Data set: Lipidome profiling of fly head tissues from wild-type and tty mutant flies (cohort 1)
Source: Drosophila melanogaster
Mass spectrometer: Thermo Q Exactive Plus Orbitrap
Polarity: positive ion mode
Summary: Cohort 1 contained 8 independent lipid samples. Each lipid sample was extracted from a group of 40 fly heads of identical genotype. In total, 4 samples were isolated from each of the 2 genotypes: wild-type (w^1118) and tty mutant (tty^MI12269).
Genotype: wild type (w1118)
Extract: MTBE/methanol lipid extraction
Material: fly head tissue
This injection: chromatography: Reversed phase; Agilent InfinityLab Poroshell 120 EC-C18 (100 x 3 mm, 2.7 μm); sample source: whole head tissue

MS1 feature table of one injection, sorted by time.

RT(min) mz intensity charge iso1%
9.25 306.264 3.9e5 1 20
9.25 955.579 3.4e5 1 50
9.25 522.257 2.9e5 - -
9.25 468.390 2.0e5 - -
9.25 334.295 1.7e5 1 21
9.25 460.282 1.2e5 - -
9.25 470.246 9.1e4 - -
9.25 576.261 6.2e4 1 36
9.25 999.543 5.7e4 1 62
9.25 649.427 5.7e4 - -
9.26 508.340 1.6e5 - -
9.26 844.475 9.2e4 1 49
9.26 678.398 5.5e4 - -
9.27 506.288 1.4e5 - -
9.27 525.466 1.2e5 - -
9.27 312.183 8.0e4 - -
9.27 822.493 7.6e4 1 46
9.27 621.274 7.6e4 1 39
9.27 433.216 7.2e4 - -
9.27 350.305 5.2e4 - -
9.27 444.369 4.9e4 - -
9.28 511.450 2.2e5 1 34
9.28 358.368 1.7e5 - -
9.28 621.333 1.6e5 1 38
9.28 977.561 1.3e5 1 49
9.28 370.295 1.3e5 - -
9.28 376.342 8.3e4 1 21
9.28 658.510 7.7e4 1 38
9.28 516.240 7.6e4 - -
9.29 368.316 1.5e5 - -
9.29 497.435 1.2e5 - -
9.29 340.248 7.6e4 - -
9.30 544.384 6.7e4 - -
9.31 311.179 3.0e5 - -
9.32 495.287 1.9e5 1 36
9.32 425.367 5.4e4 - -
9.33 517.269 6.5e4 1 31
9.33 574.454 5.9e4 1 53
9.33 509.331 5.1e4 - -
9.34 606.377 9.1e4 1 35
